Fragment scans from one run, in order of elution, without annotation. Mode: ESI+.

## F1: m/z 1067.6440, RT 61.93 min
M/Z	norm. int.
731.2698	178
787.3317	624
843.3953	1000
899.4576	348
955.5204	120

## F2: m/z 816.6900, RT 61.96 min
M/Z	norm. int.
125.0001	39
184.0736	1000
185.0773	289
186.0780	175

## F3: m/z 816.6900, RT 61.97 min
M/Z	norm. int.
184.0066	1000
184.9847	315
185.9863	196
187.0330	33
757.6381	45
773.5746	39
797.7366	83
798.7816	264

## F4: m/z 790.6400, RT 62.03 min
M/Z	norm. int.
183.9830	1000
184.9679	315
185.9764	169
605.5270	969
606.7367	32
649.5863	130
731.5511	36
747.4792	98
772.7593	147

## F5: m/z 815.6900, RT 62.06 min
M/Z	norm. int.
183.9827	1000
184.9944	217
186.0067	60
796.6201	75
797.7133	209

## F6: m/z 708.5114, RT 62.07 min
M/Z	norm. int.
184.0735	374
185.0772	98
186.0784	38
439.2050	39
495.2665	616
551.3289	1000
607.3918	682
663.4545	152

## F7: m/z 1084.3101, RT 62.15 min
M/Z	norm. int.
251.0063	168
266.9706	424
281.0302	231
326.8602	216
341.1411	467
355.0904	524
371.0741	929
429.0942	460
445.1074	1000
600.5067	322
627.6957	246
628.6392	323
1065.8907	553
1066.8539	290

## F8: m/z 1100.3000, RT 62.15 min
M/Z	norm. int.
507.3453	313
813.6923	425
837.2290	358
837.9380	270
839.2079	269
846.3656	275
906.8572	303
970.1482	270
1009.9303	300
1040.0674	280
1056.4197	388
1064.9904	899
1082.0415	1000
1082.6624	584

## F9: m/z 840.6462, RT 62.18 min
M/Z	norm. int.
184.0553	724
655.6330	1000
656.6336	31
779.6685	32
780.6660	174
781.6509	56
793.6516	33
810.9253	36
822.8190	38

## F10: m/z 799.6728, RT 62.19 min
M/Z	norm. int.
184.0128	1000
658.6019	171
739.5999	84
740.5485	82
756.5094	30
781.6871	215

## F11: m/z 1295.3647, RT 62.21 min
M/Z	norm. int.
341.0142	152
355.1961	262
357.0182	85
415.0151	85
429.0763	100
431.0990	113
446.1457	92
505.0925	129
579.2286	86
949.1730	100
1239.4121	109
1245.4840	90
1260.0392	323
1261.3502	1000

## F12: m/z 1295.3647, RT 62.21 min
M/Z	norm. int.
325.0129	57
355.1615	181
356.1568	58
429.1184	124
430.2191	102
519.2315	92
650.7236	59
888.6063	37
951.8185	71
1235.0947	55
1243.3474	40
1258.7642	86
1259.6514	55
1260.2872	1000

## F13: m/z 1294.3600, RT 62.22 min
M/Z	norm. int.
327.1197	133
341.2057	67
355.1141	428
429.1762	217
445.1528	78
502.6010	81
503.2073	130
576.9058	61
693.6127	80
1012.2681	59
1243.2363	110
1258.6135	444
1259.4264	1000
1276.1605	70

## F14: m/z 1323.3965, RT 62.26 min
M/Z	norm. int.
340.9909	669
355.0827	570
356.1395	414
357.1602	242
372.0411	299
429.2089	943
430.2440	528
431.1387	325
445.0891	365
447.1497	227
505.0823	297
1022.5822	253
1260.1947	249
1261.4316	1000

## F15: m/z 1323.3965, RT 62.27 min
M/Z	norm. int.
281.0049	156
341.0636	342
355.0953	1000
356.2336	252
371.2648	157
372.2581	108
429.0310	747
430.2133	424
445.2476	143
503.3474	388
504.3029	198
993.5583	120
1244.0840	106
1260.3409	832

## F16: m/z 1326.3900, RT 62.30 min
M/Z	norm. int.
342.9883	301
355.1513	1000
356.0931	441
357.1679	705
429.0735	551
430.1193	256
431.0789	241
432.1290	230
503.1838	340
505.2349	661
506.3197	358
1021.7089	198
1262.8636	618
1263.5464	748

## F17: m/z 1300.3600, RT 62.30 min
M/Z	norm. int.
119.8767	193
207.8212	204
215.1302	215
372.4565	239
374.8506	236
381.8395	212
387.2296	215
539.8907	226
616.8317	253
637.1430	204
699.5067	235
889.8884	222
1244.0875	270
1297.6613	1000

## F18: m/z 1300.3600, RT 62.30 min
M/Z	norm. int.
358.2982	13
431.0788	20
506.1664	12
1255.7498	9
1263.9789	23
1265.0704	31
1282.8595	8
1300.3594	1000

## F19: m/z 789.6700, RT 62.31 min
M/Z	norm. int.
184.0029	1000
184.9544	221
185.9959	57
771.7084	118

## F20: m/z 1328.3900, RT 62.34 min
M/Z	norm. int.
355.2730	241
356.0417	234
357.1340	534
358.2103	532
359.0827	224
360.0715	223
430.3784	280
432.1728	693
447.3033	235
507.0226	309
577.2102	295
1042.6185	376
1076.5038	236
1265.3151	1000

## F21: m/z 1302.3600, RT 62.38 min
M/Z	norm. int.
1267.3784	1000

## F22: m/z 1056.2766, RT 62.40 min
M/Z	norm. int.
267.0367	324
281.0768	406
324.9941	198
341.0229	491
341.9952	219
355.0831	1000
356.0554	354
371.1049	783
372.1248	443
429.0969	414
430.0822	318
445.0907	707
446.0787	555
519.2290	169

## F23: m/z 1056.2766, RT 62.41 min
M/Z	norm. int.
250.9282	137
266.9462	359
280.9402	427
324.9647	138
340.9656	507
355.0257	1000
355.7610	65
371.0695	941
415.1443	73
429.0957	526
445.1079	655
503.0184	134
519.0764	304
1038.0200	48

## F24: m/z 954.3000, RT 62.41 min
M/Z	norm. int.
157.1748	45
179.1607	50
213.2164	47
237.0794	1000
238.0809	182
239.0745	118
311.0972	77
366.7390	45
437.7852	46
537.1280	46
608.5027	50
746.9384	45
794.1074	49
903.8119	46

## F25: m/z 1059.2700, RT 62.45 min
M/Z	norm. int.
266.9055	310
281.0047	502
341.0873	490
342.0381	402
355.0648	1000
356.0182	756
357.0565	717
371.0611	727
372.0776	414
373.1295	551
430.0947	354
445.2041	382
446.1743	525
447.0776	528

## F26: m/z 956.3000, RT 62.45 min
M/Z	norm. int.
100.9970	53
130.0621	60
237.0798	685
238.0806	244
239.0763	430
582.4138	59
677.1773	56
778.6438	64
793.1735	64
824.4365	83
844.3910	148
899.4595	478
900.4626	1000
925.8221	74

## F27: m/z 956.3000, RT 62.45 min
M/Z	norm. int.
237.1673	73
238.0698	45
239.0128	46
899.5211	184
900.5126	167
906.5902	174
907.3217	1000
908.1577	30

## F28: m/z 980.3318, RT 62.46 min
M/Z	norm. int.
237.1008	170
281.1056	142
355.0677	154
372.4615	126
429.0576	191
503.2602	219
600.5701	199
834.5444	142
835.8218	168
903.1669	1000
920.1317	240
920.8536	145
962.4052	305
963.0958	333

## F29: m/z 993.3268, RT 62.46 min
M/Z	norm. int.
462.4612	430
601.2909	400
611.3719	549
807.8114	407
809.7555	614
811.0367	1000
811.8567	401
845.0652	416
887.7301	670
895.8738	645
918.9005	510
933.6501	659
935.0210	588
935.6378	468

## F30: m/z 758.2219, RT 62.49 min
M/Z	norm. int.
149.0450	704
167.0555	164
184.0734	273
221.0845	456
225.0431	342
239.0951	210
281.0515	795
285.0099	173
299.0622	1000
341.0183	504
344.9767	210
355.0703	466
359.0290	735
415.0371	572

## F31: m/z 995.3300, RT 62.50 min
M/Z	norm. int.
201.1105	317
440.4641	370
523.3816	409
697.7228	273
705.5756	271
739.7068	465
809.8810	485
856.7911	306
863.9210	398
938.0298	320
949.2970	599
951.8771	484
968.3014	589
977.8887	1000

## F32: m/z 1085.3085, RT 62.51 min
M/Z	norm. int.
266.9626	494
281.2359	522
341.0279	438
355.1691	1000
373.1757	477
429.3129	472
430.9927	518
459.4301	541
481.2934	604
503.4850	522
603.6048	472
1028.2805	471
1037.2905	934
1069.0692	423

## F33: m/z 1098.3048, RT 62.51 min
M/Z	norm. int.
448.3315	1000
483.3365	475
776.7240	417
787.5959	420
809.7411	611
870.6864	675
952.1185	442
963.1586	564
1011.4854	457
1037.9839	415
1051.1666	556
1069.9448	451
1080.7297	552
1081.8411	810

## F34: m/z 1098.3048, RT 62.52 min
M/Z	norm. int.
364.3073	226
491.3759	348
766.7992	350
810.7367	426
825.9187	260
837.8634	603
865.6924	230
886.7799	239
996.9830	248
1011.6416	325
1037.8008	314
1049.9253	333
1080.0896	1000
1080.9601	543

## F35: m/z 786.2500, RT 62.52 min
M/Z	norm. int.
184.0537	1000
185.1308	32
429.1546	47
503.1086	64
601.5924	54
602.5724	72
644.7270	153
645.6456	123
667.1686	55
725.5715	68
726.5747	629
727.5962	176
767.7943	101
768.7651	61

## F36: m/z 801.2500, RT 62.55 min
M/Z	norm. int.
183.9940	1000
185.0420	79
291.2894	32
631.5636	43
639.7269	70
659.6866	928
660.7013	859
676.4658	38
741.4967	117
742.6384	42
757.4525	161
782.8481	238
783.7052	94
792.0773	61

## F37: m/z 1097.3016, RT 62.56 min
M/Z	norm. int.
447.5279	241
621.6146	178
698.1736	134
835.0698	179
835.7726	251
890.3809	266
908.7500	142
1015.9862	144
1021.9666	130
1037.8511	251
1051.1090	129
1067.9192	215
1078.9930	1000
1079.7908	853

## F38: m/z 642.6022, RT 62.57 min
M/Z	norm. int.
262.2115	310
339.3577	130
340.2816	276
341.3882	379
342.3422	271
343.3477	204
369.4497	109
383.3568	121
579.5643	493
607.5850	826
623.6611	150
624.6801	961
625.6152	1000
642.5938	646

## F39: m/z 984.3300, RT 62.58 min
M/Z	norm. int.
267.2172	329
432.2914	435
536.6429	331
668.2454	383
702.5815	429
710.1006	345
826.6477	364
836.2302	617
837.8633	591
838.6683	413
907.2223	842
926.8701	271
952.5198	324
966.5380	1000

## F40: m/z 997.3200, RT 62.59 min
M/Z	norm. int.
341.1016	139
355.1884	79
371.1261	201
372.2007	90
430.0733	96
445.0100	142
446.0527	57
520.2712	57
776.7083	53
813.8041	175
814.9058	64
835.8484	1000
979.0582	159
980.1366	69

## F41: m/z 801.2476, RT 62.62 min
M/Z	norm. int.
184.0233	1000
185.0989	38
661.4915	195
662.6459	54
678.6532	88
679.6302	152
680.6600	33
743.6372	42
744.6715	37
759.6283	616
760.6157	403
784.7664	67
785.8809	51

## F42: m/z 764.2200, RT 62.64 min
M/Z	norm. int.
125.0000	35
149.0451	45
151.0417	33
184.0734	1000
185.0771	142
283.0481	31
301.0594	36

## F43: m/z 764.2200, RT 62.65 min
M/Z	norm. int.
184.0061	1000
184.9561	185
281.0198	200
281.9947	239
282.9875	548
283.9939	316
284.9672	315
432.0942	196
433.0688	293
506.1147	292
507.1097	593
508.1183	310
509.0801	338
764.2275	358

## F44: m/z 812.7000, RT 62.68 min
M/Z	norm. int.
183.9823	351
605.5466	32
627.5421	498
632.7394	189
650.7235	55
671.7269	33
752.7325	46
753.5852	208
794.7102	1000
795.5947	80

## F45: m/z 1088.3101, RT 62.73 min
M/Z	norm. int.
355.1097	379
371.1998	336
372.2200	255
373.0145	355
373.9819	267
429.1749	403
447.2447	589
459.3106	269
504.4637	287
1025.1781	354
1028.1665	312
1039.2091	962
1057.8638	339
1070.1208	1000

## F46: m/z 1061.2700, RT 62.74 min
M/Z	norm. int.
340.9875	563
342.0758	549
355.1500	767
356.1124	982
357.1089	1000
358.0665	645
359.1620	561
371.1486	880
372.0806	523
373.1364	795
430.1766	479
431.1788	674
447.1729	557
448.2325	483

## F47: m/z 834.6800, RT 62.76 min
M/Z	norm. int.
446.3691	44
649.6873	33
652.6849	56
774.7480	45
775.7380	87
776.6510	1000

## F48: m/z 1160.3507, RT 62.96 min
M/Z	norm. int.
266.9497	57
280.9992	137
341.0160	138
355.0402	403
356.0159	207
371.1538	55
429.0625	463
430.0836	307
445.2782	63
503.1031	153
504.1941	138
1111.4611	229
1112.3083	1000
1126.3462	414

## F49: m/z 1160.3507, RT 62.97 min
M/Z	norm. int.
266.9177	54
280.9710	157
324.9460	44
340.9781	176
355.0180	529
371.0884	82
429.0628	681
445.1090	87
503.0673	264
577.1028	74
651.1565	59
1109.8082	44
1111.1395	1000
1125.3317	360

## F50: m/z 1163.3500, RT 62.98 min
M/Z	norm. int.
281.0284	81
340.9864	62
355.0198	239
356.0548	143
357.0132	115
429.0740	248
430.0845	213
431.0769	179
432.0787	100
503.0997	82
504.1152	94
505.1231	72
1114.1030	1000
1128.3201	341

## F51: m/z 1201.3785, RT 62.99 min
M/Z	norm. int.
503.2321	469
810.7134	268
835.5476	250
863.1693	284
898.6799	231
919.0588	255
931.8784	233
1058.0110	305
1142.2014	211
1143.1096	355
1144.7607	318
1156.7628	364
1184.1119	1000
1193.1669	228

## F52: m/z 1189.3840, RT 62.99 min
M/Z	norm. int.
281.0009	257
341.0077	322
354.9887	1000
356.0493	450
356.9915	442
371.1225	180
429.0371	865
430.0692	649
431.0494	625
503.1186	219
504.0762	264
505.1190	333
1113.2799	655
1127.2534	558

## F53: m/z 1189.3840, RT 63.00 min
M/Z	norm. int.
280.9675	268
340.9443	352
341.9736	139
355.0356	1000
355.9968	437
371.0734	164
429.0346	975
430.0289	600
445.0840	196
503.0483	384
504.0662	251
1111.6191	111
1112.3070	561
1126.3195	356

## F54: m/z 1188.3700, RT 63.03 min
M/Z	norm. int.
266.9961	120
281.0278	313
325.0080	89
340.9933	326
355.0415	847
371.1132	121
429.1707	1000
445.0612	110
503.1847	332
577.0952	100
651.2365	44
1110.6405	101
1111.3796	300
1125.2437	287

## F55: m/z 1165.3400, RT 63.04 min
M/Z	norm. int.
355.1118	126
356.0327	131
357.1034	222
358.1135	116
429.1224	99
430.1071	172
431.0654	252
432.0995	178
433.0889	84
504.1629	75
505.1504	84
1115.4213	237
1116.3584	1000
1130.3210	404

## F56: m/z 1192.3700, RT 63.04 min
M/Z	norm. int.
283.1489	364
341.0831	338
343.0768	305
355.1723	816
356.2275	652
357.1839	491
358.0849	359
429.0596	603
430.2381	706
431.0539	1000
432.1313	462
505.2315	306
1115.4518	932
1129.4225	459

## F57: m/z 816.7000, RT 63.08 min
M/Z	norm. int.
184.0029	1000
185.0010	148
185.9597	31
797.7174	40
798.7238	123

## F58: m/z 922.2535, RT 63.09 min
M/Z	norm. int.
207.0853	67
237.0222	1000
281.0154	53
311.0919	147
341.0455	55
355.0852	136
371.1009	101
385.1932	71
429.1813	92
445.2305	84
459.2522	68
519.1539	51
533.2367	57
607.1606	100

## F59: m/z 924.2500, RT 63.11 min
M/Z	norm. int.
189.7999	39
237.0793	1000
238.0797	238
239.0767	208
308.7595	38
311.1004	74
313.3774	45
676.5438	49
848.3992	48
895.3741	48

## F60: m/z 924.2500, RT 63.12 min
M/Z	norm. int.
237.0379	1000
238.0458	248
239.0008	346
281.1142	58
311.1223	145
312.1620	106
355.1327	130
371.1851	59
372.0417	81
373.1780	76
429.1513	95
431.2374	64
445.1436	55
609.2509	68

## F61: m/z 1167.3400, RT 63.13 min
M/Z	norm. int.
121.1158	480
122.0434	395
133.8815	394
176.0962	370
200.1104	426
203.0376	378
235.0096	340
596.1985	428
652.7241	496
948.0236	403
963.5566	451
1158.3453	1000

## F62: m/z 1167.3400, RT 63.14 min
M/Z	norm. int.
433.1370	232
1117.5499	315
1118.2988	1000
1132.4666	333

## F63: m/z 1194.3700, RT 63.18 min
M/Z	norm. int.
342.9747	850
355.0145	479
356.1851	580
357.0710	909
430.1036	487
431.1362	823
432.0865	981
433.1853	550
434.1592	572
1116.7426	499
1117.3895	1000
1131.2727	780
1176.0807	548
1176.9417	498

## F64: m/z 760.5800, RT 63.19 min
M/Z	norm. int.
184.0229	1000
281.0121	99
281.9910	47
282.9872	44
365.2627	51
392.2789	89
393.2795	121
394.3143	64
431.0876	50
503.1331	42
504.1939	43
505.1322	112
619.6525	322
742.7223	116

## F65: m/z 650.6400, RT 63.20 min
M/Z	norm. int.
594.3417	126
605.5946	84
632.6473	1000
633.5480	41

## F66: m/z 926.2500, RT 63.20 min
M/Z	norm. int.
237.0695	1000
238.1216	380
239.0922	513
240.1136	194
312.0826	161
313.1957	148
356.1735	102
373.1933	143
447.2019	121
505.1926	112
628.6405	99
866.1727	122
866.7819	228
907.9843	109

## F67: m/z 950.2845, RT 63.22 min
M/Z	norm. int.
361.3025	205
389.3709	181
810.8248	727
831.5204	185
847.8763	180
866.2841	233
873.4248	215
889.8551	240
890.8513	221
891.7880	279
904.9437	175
914.7645	170
931.9084	1000
932.8915	717

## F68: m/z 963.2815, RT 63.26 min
M/Z	norm. int.
403.2652	96
416.0778	96
602.6793	100
618.6135	133
657.6187	117
731.5771	115
809.8075	152
871.8107	93
900.0142	248
902.7228	332
903.6831	256
904.5524	130
944.9158	455
945.8373	1000

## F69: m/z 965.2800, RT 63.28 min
M/Z	norm. int.
390.9314	145
533.0808	141
573.4525	162
851.7952	144
871.8455	158
877.6541	151
880.6948	251
905.7325	388
918.0956	159
920.9253	156
929.9413	144
946.7944	394
947.8254	1000
948.8340	186

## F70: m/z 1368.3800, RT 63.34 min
M/Z	norm. int.
687.8717	378
757.2956	163
830.3951	161
896.0052	122
978.3328	163
979.4915	255
1017.9175	130
1054.3392	297
1128.4160	124
1326.1115	130
1332.3387	150
1338.7567	315
1350.5477	1000
1352.4619	212

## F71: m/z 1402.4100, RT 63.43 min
M/Z	norm. int.
433.2137	223
515.3486	116
563.7407	409
1056.2871	249
1338.5096	547
1339.3379	203
1339.9766	359
1384.5735	1000

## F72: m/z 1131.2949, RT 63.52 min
M/Z	norm. int.
266.9599	357
341.0482	694
342.0440	293
355.0370	1000
356.0789	357
357.0952	441
371.0505	888
372.0996	433
373.1589	318
429.1498	561
430.1857	309
445.1558	734
446.1638	424
447.1917	401

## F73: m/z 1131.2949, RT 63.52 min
M/Z	norm. int.
251.0244	153
267.0614	288
281.0708	349
341.0582	513
342.0540	205
355.0697	1000
356.0729	481
371.0866	763
372.1821	449
429.1203	472
430.1074	362
445.1846	809
446.1276	472
503.2211	189

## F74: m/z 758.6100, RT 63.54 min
M/Z	norm. int.
184.0064	159
280.9930	117
339.2502	73
364.2360	430
367.2828	256
390.2802	149
392.2787	1000
395.3452	171
420.2897	385
429.0669	75
503.0952	118
617.5908	95
699.4999	86
740.6558	302

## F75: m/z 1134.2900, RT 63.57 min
M/Z	norm. int.
266.9921	470
340.9753	743
343.0935	468
355.0947	675
356.0311	459
357.1054	1000
371.0892	927
371.9994	625
373.1146	776
429.1248	546
431.1108	935
445.1212	565
446.1112	663
447.1260	811

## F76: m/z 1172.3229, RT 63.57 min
M/Z	norm. int.
536.1043	328
635.5574	396
810.1753	408
836.7941	329
862.2347	455
986.2607	522
1029.5859	414
1030.8757	462
1077.9082	489
1109.2435	359
1113.7303	619
1141.9089	409
1155.1244	1000
1156.1499	379

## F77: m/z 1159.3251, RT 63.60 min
M/Z	norm. int.
281.0834	313
341.0366	569
355.1319	503
356.0622	337
371.0826	996
372.1049	578
429.1053	491
429.9903	352
445.1965	1000
504.2462	335
519.1177	262
1099.4183	263
1141.0574	654
1142.0065	278

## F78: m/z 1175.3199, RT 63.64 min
M/Z	norm. int.
371.8741	370
702.4714	502
836.7802	394
839.7776	354
920.5529	343
1017.6188	438
1059.9821	427
1098.4291	472
1115.8832	1000
1121.9634	425
1126.2220	463
1140.9603	469
1143.0028	508
1158.1481	700

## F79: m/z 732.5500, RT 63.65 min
M/Z	norm. int.
184.0060	1000
364.2448	214
365.2327	32
369.3315	65
392.2597	53
393.3451	31
420.3268	105
591.6118	160
714.6674	97
715.6991	38

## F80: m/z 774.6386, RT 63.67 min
M/Z	norm. int.
183.9952	1000
390.2318	54
633.6217	746
650.5690	48
731.5034	151
756.6204	116
774.6312	133

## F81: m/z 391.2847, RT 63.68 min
M/Z	norm. int.
113.0610	312
148.9353	923
166.9510	213
260.2500	40
261.1263	189
279.0733	1000
373.2571	87

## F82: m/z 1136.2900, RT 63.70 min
M/Z	norm. int.
342.9973	24
356.1129	25
357.0016	32
358.0605	19
372.0916	23
373.1174	35
374.0884	18
375.0207	19
431.1038	22
447.0893	28
448.1127	18
449.0815	23
1117.9930	17
1136.2737	1000

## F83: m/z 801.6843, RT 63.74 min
M/Z	norm. int.
184.0322	1000
545.4445	32
660.6445	166
783.7125	234

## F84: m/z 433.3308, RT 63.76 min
M/Z	norm. int.
98.9843	1000
149.0234	478
208.9530	108
210.9500	165
363.0248	42

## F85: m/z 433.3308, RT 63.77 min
M/Z	norm. int.
85.0928	298
99.0634	146
127.0213	612
141.0567	594
148.9362	169
275.0253	998
289.0742	1000
293.1351	297
307.1385	258
318.9709	81
320.9121	616
322.8863	457
345.0178	160
415.3310	188

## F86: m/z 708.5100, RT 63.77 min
M/Z	norm. int.
184.0734	261
185.0771	70
186.0778	35
439.2038	201
495.2664	1000
551.3287	480
607.3914	102

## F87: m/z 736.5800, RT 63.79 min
M/Z	norm. int.
184.0735	1000
185.0771	261
186.0779	108

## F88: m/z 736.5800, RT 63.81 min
M/Z	norm. int.
184.0087	1000
184.9644	283
185.9746	123
612.6304	78
691.5797	49
701.6907	62
718.5531	50
719.6221	41

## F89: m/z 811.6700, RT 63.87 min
M/Z	norm. int.
184.0017	183
627.5719	41
628.6097	57
670.6578	154
750.8237	59
751.6829	728
752.6050	1000
793.6740	56

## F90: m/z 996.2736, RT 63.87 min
M/Z	norm. int.
223.0638	113
237.0794	1000
238.0796	215
652.5942	36
714.7880	34
954.1788	30

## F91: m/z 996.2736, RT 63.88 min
M/Z	norm. int.
236.9991	1000
238.0000	309
311.0995	135
312.0329	78
355.0929	115
371.1155	86
372.1362	96
385.2314	79
429.0422	105
430.0777	86
756.1218	76
835.7002	556
978.8931	120
979.9679	176

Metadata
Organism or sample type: Mus musculus
MS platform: LTQ Orbitrap Velos
Sample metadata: method: lipidomics LC-MS/MS positive mode, LTQ Orbitrap Velos; material: lung; time: 4 days
Project: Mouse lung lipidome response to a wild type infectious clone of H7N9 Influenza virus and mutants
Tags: omics, lipidomics, H7N9
